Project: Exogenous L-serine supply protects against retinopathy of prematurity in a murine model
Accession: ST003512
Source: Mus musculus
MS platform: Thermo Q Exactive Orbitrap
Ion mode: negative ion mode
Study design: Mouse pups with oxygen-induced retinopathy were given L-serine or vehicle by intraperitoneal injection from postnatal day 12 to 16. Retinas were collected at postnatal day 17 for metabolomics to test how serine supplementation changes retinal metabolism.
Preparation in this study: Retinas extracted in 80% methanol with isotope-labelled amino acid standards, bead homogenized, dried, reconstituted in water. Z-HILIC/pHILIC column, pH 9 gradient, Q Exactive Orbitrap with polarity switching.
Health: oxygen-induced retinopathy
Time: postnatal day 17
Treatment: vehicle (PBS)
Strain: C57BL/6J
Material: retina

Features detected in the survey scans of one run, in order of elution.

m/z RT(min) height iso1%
256.9132 21.12 1.2e4 -
172.9158 21.19 1.7e4 -
196.9345 21.23 1.3e4 -
96.9683 21.28 4.3e4 -
300.9031 21.30 1.5e4 -
120.0189 21.33 2.8e4 -
400.8667 21.33 1.7e4 -
294.9025 21.35 4.0e4 -
234.9311 21.37 3.3e4 -
94.9622 21.37 3.3e4 -
328.8782 21.37 1.8e4 -
262.9063 21.40 2.8e4 -
268.9233 21.42 3.5e4 -
136.9351 21.42 1.2e4 -
188.9380 21.44 8.6e4 -
122.9662 21.44 4.6e4 -
334.8951 21.44 3.5e4 -
322.8850 21.44 1.6e4 -
159.0080 21.46 1.4e4 -
172.9985 21.49 1.3e4 -
166.9560 21.53 1.8e4 -
310.8765 21.56 3.4e4 -
94.9957 21.56 3.3e4 -
350.8690 21.58 2.0e4 -
244.9046 21.63 6.9e4 -
366.8426 21.63 1.9e4 -
250.9052 21.63 1.3e4 -
210.9125 21.65 1.7e4 -
172.9277 21.65 1.2e4 -
254.8736 21.65 1.2e4 -
120.0189 21.67 2.7e4 -
107.0349 21.70 1.1e5 -
132.0553 21.70 3.1e4 -
131.0349 21.70 2.7e4 -
163.0611 21.70 2.6e4 -
148.0502 21.70 2.3e4 -
136.0502 21.70 2.0e4 -
120.0552 21.70 1.9e4 -
130.0396 21.70 1.7e4 -
134.0345 21.70 1.6e4 -
157.0505 21.70 1.4e4 -
90.0084 21.70 1.3e4 -
186.0771 21.70 1.2e4 -
121.0393 21.70 1.2e4 -
189.0768 21.70 1.2e4 -
270.8475 21.72 1.6e4 -
214.8316 21.72 1.3e4 -
374.7721 21.77 2.7e4 -
414.7646 21.77 2.1e4 -
360.7964 21.77 1.8e4 -
496.7105 21.77 1.6e4 -
294.8245 21.77 1.2e4 -
292.8265 21.79 3.6e4 -
172.9157 21.79 2.0e4 -
480.7363 21.81 2.1e4 -
162.9461 21.84 3.5e4 -
130.9738 21.84 2.1e4 -
336.8162 21.84 2.1e4 -
260.9045 21.84 1.3e4 -
358.7983 21.86 5.7e4 -
200.9020 21.86 3.7e4 -
156.9121 21.86 1.8e4 -
74.9665 21.86 1.5e4 -
278.8506 21.91 5.4e4 -
398.7905 21.93 4.9e4 -
320.8422 21.93 4.2e4 -
82.9729 21.93 1.7e4 -
400.7886 21.93 1.3e4 -
150.0658 21.93 1.3e4 -
322.8404 21.93 1.2e4 -
127.8959 21.93 1.2e4 -
404.8242 21.93 1.2e4 -
183.9639 21.93 1.2e4 -
105.0445 21.93 1.2e4 -
123.9007 21.96 7.0e4 -
282.8864 21.96 1.7e4 -
139.9435 21.96 1.6e4 -
84.0078 21.96 1.5e4 -
220.9446 21.96 1.4e4 -
570.7267 21.99 2.1e4 -
125.8976 21.99 1.9e4 -
78.3826 21.99 1.7e4 -
244.9306 21.99 1.6e4 -
88.4871 21.99 1.4e4 -
69.9155 21.99 1.4e4 -
888.6181 21.99 1.2e4 -
302.8692 21.99 1.1e4 -
676.6905 22.02 1.7e4 -
117.9615 22.02 1.6e4 -
167.9594 22.02 1.4e4 -
102.9885 22.02 1.3e4 -
157.3097 22.02 1.3e4 -
554.7530 22.04 6.7e4 -
184.9280 22.04 5.1e4 -
660.7170 22.04 3.7e4 -
594.7453 22.04 3.4e4 -
204.9644 22.04 3.2e4 -
122.9412 22.04 3.0e4 -
286.8952 22.04 2.6e4 -
485.7965 22.04 2.1e4 -
490.7789 22.04 2.1e4 -
244.8336 22.04 2.0e4 -
196.9640 22.04 1.7e4 -
222.9225 22.04 1.7e4 -
190.9536 22.04 1.6e4 -
477.8097 22.04 1.6e4 -
978.6090 22.04 1.5e4 -
92.0241 22.04 1.4e4 -
221.9229 22.04 1.4e4 -
69.9160 22.04 1.3e4 -
81.0445 22.04 1.3e4 -
78.3528 22.04 1.2e4 -
100.6788 22.04 1.2e4 -
115.5748 22.04 1.2e4 -
578.7715 22.06 7.2e4 -
215.8364 22.06 5.6e4 -
516.7970 22.06 4.8e4 -
145.9821 22.06 4.4e4 -
228.9924 22.06 4.0e4 -
228.8672 22.06 3.5e4 -
450.7863 22.06 3.4e4 -
204.8581 22.06 3.3e4 -
872.6449 22.06 2.6e4 -
188.8905 22.06 2.3e4 -
266.9125 22.06 2.1e4 -
391.8418 22.06 2.0e4 -
356.9029 22.06 2.0e4 -
100.0003 22.06 1.8e4 -
290.8926 22.06 1.8e4 -
178.8886 22.06 1.8e4 -
603.7704 22.06 1.7e4 -
410.8327 22.06 1.7e4 -
394.8586 22.06 1.7e4 -
78.3831 22.06 1.7e4 -
636.7558 22.06 1.6e4 -
202.9387 22.06 1.5e4 -
124.0502 22.06 1.4e4 -
312.9130 22.09 8.3e4 -
644.7434 22.09 6.1e4 -
371.8454 22.09 4.4e4 26
612.7953 22.09 3.5e4 -
244.9733 22.09 2.6e4 -
84.7039 22.09 2.5e4 -
158.9488 22.09 1.9e4 -
88.4876 22.09 1.8e4 -
469.8228 22.09 1.8e4 -
364.8574 22.09 1.7e4 -
134.0402 22.09 1.7e4 -
69.9165 22.09 1.6e4 -
161.9511 22.09 1.5e4 -
906.1031 22.09 1.4e4 -
629.2406 22.09 1.3e4 -
310.9749 22.09 1.3e4 -
456.8584 22.09 1.2e4 -
196.9343 22.09 1.2e4 -
375.8677 22.12 9.0e4 -
363.8586 22.12 8.4e4 -
506.8310 22.12 8.3e4 -
408.8536 22.12 8.2e4 -
562.7977 22.12 7.4e4 -
162.9205 22.12 7.2e4 -
628.7691 22.12 6.9e4 -
134.9717 22.12 6.8e4 -
347.8846 22.12 4.8e4 -
82.9734 22.12 4.8e4 -
367.8808 22.12 4.7e4 -
500.8233 22.12 4.6e4 -
302.8894 22.12 3.5e4 -
546.8237 22.12 3.4e4 -
222.9135 22.12 3.1e4 -
122.9419 22.12 2.9e4 -
750.7078 22.12 2.8e4 -
372.8766 22.12 2.8e4 -
122.0346 22.12 2.6e4 -
133.0506 22.12 2.5e4 -
262.9063 22.12 2.5e4 -
91.0289 22.12 2.5e4 -
766.6811 22.12 2.4e4 -
188.8918 22.12 2.3e4 -
78.3837 22.12 2.0e4 -
161.9560 22.12 2.0e4 -
262.8827 22.12 1.9e4 -
100.9659 22.12 1.9e4 -
684.7351 22.12 1.7e4 -
353.9489 22.12 1.7e4 -
556.7509 22.12 1.7e4 -
157.3113 22.12 1.6e4 -
100.6795 22.12 1.6e4 -
580.7699 22.12 1.5e4 -
115.5760 22.12 1.5e4 -
840.6977 22.12 1.4e4 -
462.3030 22.12 1.4e4 -
203.9853 22.12 1.3e4 -
279.6662 22.12 1.3e4 -
91.7170 22.12 1.2e4 -
250.9384 22.12 1.2e4 -
611.7573 22.12 1.1e4 -
488.7810 22.14 9.2e4 -
424.8274 22.14 8.7e4 21
159.0081 22.14 8.1e4 -
300.8710 22.14 6.7e4 -
383.8549 22.14 4.6e4 -
156.9416 22.14 3.6e4 -
180.9900 22.14 2.8e4 -
342.8816 22.14 2.7e4 -
856.6714 22.14 2.4e4 -
218.9252 22.14 2.3e4 -
540.7769 22.14 2.0e4 -
188.9643 22.14 2.0e4 -
734.7338 22.14 2.0e4 -
84.7031 22.14 1.9e4 -
689.7388 22.14 1.7e4 -
188.9859 22.14 1.7e4 -
700.7098 22.14 1.6e4 -
610.7188 22.14 1.3e4 -
417.3424 22.14 1.3e4 -
224.9146 22.14 1.3e4 -
316.8450 22.14 1.3e4 -
162.9968 22.16 5.7e4 -
532.7712 22.16 3.0e4 -
228.9940 22.16 2.9e4 -
204.9661 22.16 2.9e4 -
125.8989 22.16 2.8e4 -
122.9912 22.16 2.4e4 -
244.9751 22.16 2.2e4 -
388.8507 22.16 2.0e4 -
646.7416 22.16 1.4e4 -
782.6552 22.16 1.3e4 -
88.4884 22.16 1.3e4 -
278.8801 22.16 1.2e4 -
304.8684 22.18 9.6e4 -
176.9744 22.18 1.8e4 -
78.3845 22.18 1.6e4 -
306.8665 22.18 1.6e4 -
426.8065 22.18 1.5e4 -
100.6805 22.18 1.3e4 -
140.9382 22.20 8.9e4 -
221.8893 22.20 3.7e4 -
384.8150 22.20 3.7e4 -
141.9722 22.20 2.1e4 -
379.8325 22.20 1.7e4 -
464.7624 22.22 4.2e4 -
196.9047 22.22 2.0e4 -
440.8013 22.22 1.7e4 -
328.8545 22.22 1.5e4 -
904.5918 22.22 1.4e4 -
100.9659 22.22 1.3e4 -
466.7603 22.22 1.3e4 -
220.8263 22.22 1.2e4 -
199.1690 22.22 1.1e4 -
358.7982 22.24 4.1e4 -
504.7550 22.24 2.4e4 -
116.9348 22.24 1.6e4 -
183.9333 22.24 1.6e4 -
238.8874 22.24 1.5e4 -
138.9103 22.24 1.2e4 -
344.8224 22.26 5.0e4 -
97.9825 22.26 3.7e4 -
360.7964 22.26 1.2e4 -
114.9999 22.26 1.2e4 -
162.9462 22.31 2.8e4 -
292.8265 22.31 1.7e4 -
130.9738 22.40 2.0e4 -
185.0893 22.42 6.1e4 7
245.0532 22.42 2.7e4 -
201.0633 22.42 2.4e4 -
230.0746 22.42 1.3e4 -
229.0793 22.44 2.5e4 -
181.0580 22.44 1.2e4 -
116.9353 22.46 1.2e4 -
116.9812 22.51 1.2e4 -
178.0584 22.60 2.3e4 -
195.0849 22.62 4.0e4 -
211.0590 22.62 2.9e4 -
94.9961 22.62 2.7e4 -
194.0323 22.62 1.6e4 -
156.0763 22.65 1.4e4 -
94.9626 22.69 2.6e4 -
205.0932 22.69 1.5e4 -
138.0920 22.71 4.6e4 -
154.9139 22.85 2.1e4 -
154.9139 23.03 1.5e4 -
120.0189 23.29 2.6e4 -
156.9429 23.31 2.1e4 -
159.1125 23.38 5.6e4 -
95.9843 23.73 4.9e4 -
94.9622 23.80 3.5e4 -
120.0189 23.91 2.4e4 -
95.9844 23.98 4.4e4 -
94.9960 24.00 3.5e4 -
120.0189 24.05 2.5e4 -
212.8334 24.05 1.4e4 -
214.8317 24.12 1.3e4 -
156.9429 24.19 3.7e4 -
94.9964 24.21 3.1e4 -
172.9156 24.21 2.2e4 -
120.0189 24.28 3.0e4 -
136.9351 24.30 1.2e4 -
172.9149 24.42 1.5e4 -
194.9385 24.53 4.2e4 -
94.9958 24.60 3.5e4 -
178.9823 24.60 2.4e4 -
254.8736 24.60 1.7e4 -
94.9959 24.77 3.6e4 -
272.8821 24.84 1.7e4 -
136.9351 24.86 1.2e4 -
194.9385 24.95 5.7e4 -
172.9973 25.04 1.7e4 -
278.8802 25.20 1.4e4 -
172.9156 25.23 2.7e4 -
94.9957 25.27 3.6e4 -
94.9621 25.27 2.8e4 -
94.9963 25.34 3.4e4 -
172.9985 25.34 1.6e4 -
194.9384 25.39 7.1e4 -
172.9155 25.43 3.0e4 -
94.9624 25.46 3.8e4 -
137.0261 25.50 1.8e4 -
316.8768 25.50 1.5e4 -
194.9384 25.52 7.1e4 -
145.0506 25.52 1.8e4 -
176.9279 25.52 1.5e4 -
131.0348 25.55 1.8e4 -
238.8995 25.59 1.5e4 -
94.9959 25.64 3.9e4 -
194.9384 25.71 8.0e4 -
94.9629 25.71 3.0e4 -
172.9159 25.71 2.5e4 -
176.9278 25.80 1.5e4 -
94.9964 25.92 3.5e4 -
172.9162 25.92 2.4e4 -
120.0189 25.94 3.0e4 -
172.9974 25.94 2.0e4 -
131.0349 25.96 1.4e4 -
121.0281 26.03 1.4e4 -
136.9351 26.10 1.7e4 -
178.9823 26.15 3.0e4 -
120.0188 26.15 3.0e4 -
94.9622 26.24 4.0e4 -
120.0189 26.24 2.8e4 -
145.0506 26.24 1.5e4 -
136.9351 26.29 1.5e4 -
172.9151 26.31 3.2e4 -
137.0261 26.38 1.8e4 -
172.9980 26.40 2.0e4 -
176.9278 26.40 1.6e4 -
172.9159 26.49 3.0e4 -
176.9278 26.49 2.0e4 -
94.9961 26.56 4.0e4 -
172.9977 26.56 2.1e4 -
94.9964 26.65 2.8e4 -
176.9278 26.67 1.7e4 -
205.8312 26.91 2.0e4 -
350.8690 26.91 1.6e4 -
334.8951 26.91 1.1e4 -
203.8330 26.93 2.6e4 -
172.9155 26.95 3.1e4 -
94.9956 27.02 3.4e4 -
94.9622 27.04 4.1e4 -
136.9351 27.04 1.8e4 -
154.9107 27.04 1.2e4 -
154.9810 27.13 1.2e4 -
176.9278 27.16 1.9e4 -
134.9717 27.23 4.9e4 -
120.0189 27.23 2.9e4 -
94.9960 27.32 4.3e4 -
94.9622 27.37 4.1e4 -
120.0189 27.37 3.1e4 -
172.9151 27.37 3.0e4 -
149.0455 27.37 1.3e4 -
94.9964 27.53 3.7e4 -
131.0349 27.55 2.7e4 -
161.0456 27.57 1.2e4 -
114.9349 27.75 1.0e5 -
216.9205 27.82 1.2e4 -
94.9962 27.85 4.1e4 -
172.9982 27.85 2.4e4 -
94.9627 27.89 4.0e4 -
114.9349 28.10 1.0e5 -
196.9345 28.15 1.4e4 -
136.9351 28.44 1.9e4 -
121.0281 28.49 1.5e4 -
94.9958 28.51 4.2e4 -
149.0454 28.72 1.8e4 -
172.9162 28.81 2.7e4 -
154.9108 28.99 1.3e4 -
94.9625 29.02 4.0e4 -
172.9151 29.02 3.1e4 -
136.9350 29.04 1.9e4 -
176.9278 29.06 2.1e4 -
94.9961 29.27 4.2e4 -
94.9627 29.34 4.0e4 -
94.9960 29.38 4.2e4 -
154.9810 29.38 1.3e4 -
121.0280 29.38 1.2e4 -
172.9983 29.45 2.4e4 -
136.9350 29.52 2.2e4 -
140.0451 29.52 1.4e4 -
187.0612 29.61 1.6e4 -
161.0456 29.63 1.7e4 -
154.9814 29.66 1.3e4 -
172.9155 29.75 3.0e4 -
94.9629 29.96 3.8e4 -
